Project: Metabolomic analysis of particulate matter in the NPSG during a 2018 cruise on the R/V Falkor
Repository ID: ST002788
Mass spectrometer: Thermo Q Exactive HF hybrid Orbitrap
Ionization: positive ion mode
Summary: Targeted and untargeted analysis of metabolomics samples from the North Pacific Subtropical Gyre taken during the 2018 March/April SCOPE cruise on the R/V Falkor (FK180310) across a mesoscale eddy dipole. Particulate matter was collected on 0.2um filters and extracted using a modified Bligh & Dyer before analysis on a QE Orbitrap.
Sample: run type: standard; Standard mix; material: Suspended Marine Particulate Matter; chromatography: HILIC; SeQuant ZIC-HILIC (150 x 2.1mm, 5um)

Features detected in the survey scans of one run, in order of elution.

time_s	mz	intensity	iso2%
451	226.108	4.3e4	-
452	106.050	1.0e5	-
452	163.033	8.4e4	-
452	174.039	7.1e4	-
452	115.557	6.3e4	-
452	177.091	5.8e4	-
452	115.059	5.0e4	-
452	183.032	4.7e4	-
452	313.143	4.0e4	-
453	176.092	1.6e5	-
453	221.084	8.8e4	-
453	124.004	6.5e4	-
453	157.097	6.3e4	-
453	145.050	6.2e4	-
453	209.154	5.4e4	-
453	297.170	5.2e4	-
453	227.212	4.2e4	-
453	198.009	4.2e4	-
453	139.098	4.0e4	-
454	85.077	6.4e4	-
454	116.002	5.4e4	-
454	245.139	5.0e4	-
455	88.040	8.0e4	-
456	103.051	8.9e4	-
456	138.066	4.3e4	-
456	137.056	4.3e4	-
456	223.096	4.0e4	-
456	184.010	3.9e4	-
457	118.123	6.9e4	-
457	241.107	6.8e4	-
457	182.024	5.3e4	-
457	130.967	4.9e4	-
457	102.067	4.9e4	-
457	185.077	4.8e4	-
457	294.191	4.1e4	-
458	412.104	5.7e4	-
458	222.149	5.7e4	-
458	456.999	5.4e4	-
458	97.040	5.2e4	-
458	152.047	4.8e4	-
458	154.123	3.9e4	-
459	165.064	8.4e4	-
459	172.181	5.7e4	-
459	246.134	5.3e4	-
459	341.196	5.0e4	-
459	266.160	5.0e4	-
460	208.093	2.5e5	-
460	105.068	1.4e5	-
460	241.030	9.0e4	-
460	238.988	6.7e4	-
460	105.077	5.8e4	-
460	227.308	5.4e4	-
460	238.154	5.3e4	-
461	207.019	7.7e4	-
461	266.084	6.3e4	-
461	415.104	5.2e4	-
461	96.081	4.4e4	-
461	313.044	3.9e4	-
462	142.086	5.0e4	-
462	216.124	4.9e4	-
463	232.119	4.3e4	-
463	150.103	4.2e4	-
463	122.032	2.1e5	-
463	354.940	6.0e4	-
463	167.154	5.0e4	-
463	183.032	4.8e4	-
463	179.143	4.7e4	-
464	167.054	1.8e5	-
464	96.045	5.7e4	-
464	206.139	5.4e4	-
464	229.107	5.3e4	-
464	245.139	5.1e4	-
464	279.002	4.9e4	-
464	278.211	4.8e4	-
464	114.055	4.5e4	-
464	136.022	4.4e4	-
464	61.011	4.2e4	-
465	397.972	8.6e4	-
465	183.035	5.9e4	-
465	214.108	4.7e4	-
465	394.007	4.2e4	-
465	398.968	4.2e4	-
466	101.071	2.1e5	-
466	73.077	1.5e5	-
466	168.102	1.0e5	-
466	157.170	8.7e4	-
466	102.067	8.5e4	-
466	126.103	7.2e4	-
466	85.077	6.9e4	-
466	318.112	5.8e4	-
466	145.979	5.1e4	-
466	418.243	5.1e4	-
466	498.950	5.1e4	-
466	154.098	4.8e4	-
466	294.155	4.7e4	-
466	329.964	4.6e4	-
466	224.128	4.5e4	-
467	85.029	8.3e4	-
468	93.045	4.4e4	-
469	171.076	4.3e4	-
470	190.144	1.9e5	-
470	284.295	4.4e4	-
470	137.056	4.3e4	-
470	106.038	4.0e4	-
470	234.918	3.9e4	-
471	237.987	1.4e5	-
471	239.985	6.6e4	-
472	275.091	9.1e4	-
472	244.118	5.2e4	-
472	501.914	4.8e4	-
472	177.091	4.3e4	-
472	212.140	8.9e4	-
472	223.987	5.4e4	-
472	240.142	4.2e4	-
473	137.060	4.4e4	-
473	439.995	4.3e4	-
473	315.180	4.2e4	-
474	303.155	4.4e4	-
475	247.167	4.6e4	-
475	157.979	4.6e4	-
475	310.186	4.5e4	-
475	112.084	4.4e4	-
475	216.123	4.0e4	-
476	191.074	1.4e5	-
476	176.128	9.8e4	-
476	111.039	6.0e4	-
476	350.181	5.7e4	-
476	224.106	5.0e4	-
476	252.144	4.9e4	-
476	126.103	4.8e4	-
476	299.149	4.8e4	-
476	261.133	4.4e4	-
476	173.081	4.3e4	-
477	123.964	5.6e4	-
477	368.228	3.9e4	-
478	143.067	1.1e5	-
478	280.099	7.7e4	-
478	96.081	5.3e4	-
478	222.134	5.0e4	-
478	242.139	5.0e4	-
478	454.961	4.9e4	-
478	373.093	4.5e4	-
478	199.181	4.2e4	-
478	227.308	4.0e4	-
479	368.067	1.4e5	-
479	169.061	1.1e5	-
479	263.135	9.2e4	-
479	154.134	5.2e4	-
479	100.040	4.6e4	-
479	142.086	4.4e4	-
479	97.040	4.2e4	-
480	121.966	9.7e4	-
480	187.108	6.6e4	-
480	387.133	5.4e4	-
480	143.070	4.5e4	-
480	275.149	4.2e4	-
480	318.155	4.2e4	-
480	179.997	4.0e4	-
480	107.050	3.8e4	-
481	80.132	2.0e5	-
481	198.124	1.7e5	-
481	151.148	4.8e4	-
482	241.004	4.8e4	-
482	138.066	4.2e4	-
482	542.940	4.0e4	-
483	183.032	5.9e4	-
483	115.059	4.4e4	-
483	239.095	4.1e4	-
483	242.223	3.9e4	-
484	313.143	4.1e4	-
484	207.102	3.9e4	-
486	398.968	5.1e4	-
486	147.113	4.1e4	-
486	149.060	4.0e4	-
487	186.160	1.2e5	-
487	202.108	4.0e4	-
487	144.052	4.0e4	-
488	138.103	5.2e4	-
489	224.128	5.1e4	-
489	64.017	4.9e4	-
489	366.212	4.8e4	-
489	439.995	4.7e4	-
489	110.084	4.2e4	-
490	245.107	2.5e5	-
490	156.079	1.1e5	-
490	302.196	4.8e4	-
491	204.160	8.0e4	-
491	116.002	7.4e4	-
491	346.222	4.6e4	-
491	294.155	4.4e4	-
491	272.150	4.2e4	-
491	74.531	4.0e4	-
491	204.965	2.0e5	-
491	163.075	5.3e4	-
491	98.069	4.9e4	-
491	123.964	4.4e4	-
491	112.040	4.2e4	-
491	152.107	4.0e4	-
492	283.907	6.4e4	-
492	145.927	4.6e4	-
493	167.071	4.5e4	-
494	284.099	2.2e5	-
494	229.978	2.0e5	-
494	202.967	1.7e5	-
494	216.086	4.5e4	-
494	223.097	4.5e4	-
495	165.064	1.2e5	-
495	122.547	8.5e4	-
495	347.887	5.2e4	-
495	286.936	5.1e4	-
495	243.958	4.6e4	-
497	288.934	6.5e4	-
497	222.149	5.2e4	-
498	220.093	2.5e5	-
498	244.944	2.4e5	30
498	242.947	1.8e5	-
498	226.983	1.4e5	-
498	105.070	8.0e4	-
498	182.077	5.3e4	-
498	167.154	4.5e4	-
498	354.978	4.3e4	-
498	125.091	4.2e4	-
498	231.123	3.9e4	-
499	285.971	1.6e5	-
499	207.068	1.6e5	-
499	228.981	1.5e5	-
499	283.973	1.3e5	-
499	117.068	1.1e5	-
499	188.952	8.5e4	-
499	161.096	5.3e4	-
499	299.149	4.5e4	-
499	341.196	4.4e4	-
500	77.110	2.3e5	-
500	138.028	1.3e5	-
500	424.104	8.5e4	-
500	278.084	6.6e4	-
500	182.024	6.1e4	-
500	185.957	6.1e4	-
500	246.134	6.0e4	-
500	408.223	5.3e4	-
500	222.091	4.7e4	-
500	192.123	4.4e4	-
500	290.196	4.2e4	-
500	214.108	4.0e4	-
500	280.175	3.9e4	-
501	373.094	6.6e4	-
501	261.120	5.8e4	-
501	76.103	5.1e4	-
501	145.050	5.0e4	-
501	108.056	4.4e4	-
501	354.051	4.1e4	-
501	259.118	3.9e4	-
501	165.063	1.1e5	-
501	111.039	6.3e4	-
501	211.097	5.6e4	-
501	332.924	5.2e4	-
501	129.066	5.1e4	-
501	239.164	4.7e4	-
501	468.999	4.5e4	-
501	96.056	4.2e4	-
502	123.007	5.9e4	-
502	216.124	5.0e4	-
502	242.139	4.4e4	-
502	169.097	4.2e4	-
503	126.103	4.8e4	-
503	130.967	4.4e4	-
504	163.112	4.8e4	-
504	209.154	4.5e4	-
505	160.012	1.5e5	-
505	225.079	8.3e4	-
505	237.149	6.1e4	-
505	229.107	4.3e4	-
506	154.072	9.1e4	-
506	152.107	5.8e4	-
506	112.087	5.2e4	-
506	108.081	5.2e4	-
506	98.978	5.1e4	-
507	270.011	1.5e5	-
507	105.045	4.1e4	-
508	398.968	7.1e4	-
508	316.000	5.6e4	-
508	144.052	4.5e4	-
509	332.207	5.2e4	-
510	186.113	2.0e5	-
510	198.089	9.8e4	-
510	253.143	6.6e4	-
510	150.103	4.6e4	-
510	284.988	4.5e4	-
510	98.069	4.3e4	-
511	101.026	2.3e5	-
511	156.983	5.9e4	-
511	210.113	4.6e4	-
512	500.949	4.6e4	-
512	247.167	4.0e4	-
513	142.002	1.9e5	-
513	153.074	1.3e5	-
513	239.985	5.8e4	-
514	124.038	2.7e5	-
514	201.039	2.2e5	-
514	437.997	1.3e5	-
514	157.097	9.3e4	-
514	279.001	7.1e4	-
514	64.016	6.0e4	-
514	416.177	5.0e4	-
514	152.047	4.9e4	-
514	102.128	4.4e4	-
514	101.028	4.2e4	-
514	176.026	4.0e4	-
514	442.869	4.0e4	-
514	190.956	3.8e4	-
515	127.076	1.3e5	-
515	259.008	7.4e4	-
515	438.998	7.2e4	-
515	135.117	6.0e4	-
515	126.035	5.5e4	-
515	123.394	4.3e4	-
516	165.051	2.2e5	-
516	167.067	1.9e5	-
516	177.058	1.1e5	-
516	242.223	7.7e4	-
516	228.019	4.9e4	-
517	216.005	8.2e4	-
517	143.055	7.0e4	-
517	501.914	5.9e4	-
517	137.056	5.3e4	-
517	227.308	5.0e4	-
517	177.127	4.9e4	-
517	112.087	4.4e4	-
517	240.142	4.0e4	-
518	314.997	2.7e5	-
518	396.970	1.4e5	-
518	185.026	1.2e5	-
518	259.129	1.2e5	-
518	308.990	9.5e4	-
518	221.023	8.7e4	-
518	199.006	8.3e4	-
518	243.016	5.7e4	-
518	454.961	5.7e4	-
518	223.987	5.7e4	-
518	152.074	5.6e4	-
518	238.988	5.3e4	-
518	173.993	5.1e4	-
518	172.181	4.0e4	-
519	165.064	1.5e5	-
519	157.979	6.3e4	-
519	240.998	5.3e4	-
519	106.038	5.5e4	-
520	414.981	7.1e4	-
520	498.950	6.8e4	-
520	394.007	6.3e4	-
520	350.017	5.6e4	-
520	278.212	4.9e4	-
521	353.981	5.3e4	-
521	136.022	4.4e4	-
521	143.154	3.9e4	-
522	176.092	9.0e4	-
522	272.134	6.6e4	-
522	354.940	6.0e4	-
522	114.956	5.2e4	-
522	318.103	4.6e4	-
522	242.139	4.3e4	-
523	271.008	1.6e5	-
523	261.144	5.9e4	-
523	107.050	4.4e4	-
523	247.166	3.9e4	-
524	314.002	2.6e5	-
524	231.983	1.1e5	-
524	352.980	1.1e5	-
524	179.054	7.5e4	-
524	197.995	6.9e4	-
524	354.978	5.8e4	-
524	327.130	5.1e4	-
524	74.531	4.9e4	-
524	499.951	4.1e4	-
525	329.964	6.6e4	-
525	144.052	5.8e4	-
525	332.207	5.1e4	-
525	119.069	4.3e4	-
525	222.149	4.2e4	-
526	164.126	5.0e4	-
526	244.118	4.5e4	-
526	108.081	4.5e4	-
527	200.042	1.9e5	-
527	120.081	1.6e5	-
527	147.044	1.2e5	-
527	143.118	7.2e4	-
528	358.125	2.6e5	-
528	119.049	1.8e5	-
528	286.104	1.7e5	-
528	133.099	1.4e5	-
528	140.021	8.6e4	-
528	245.077	6.4e4	-
528	166.083	6.2e4	-
528	283.154	6.1e4	-
528	180.044	1.9e5	-
528	99.041	4.4e4	-
529	277.199	5.4e4	-
530	138.103	2.5e5	-
530	194.118	2.2e5	-
530	167.093	2.2e5	-
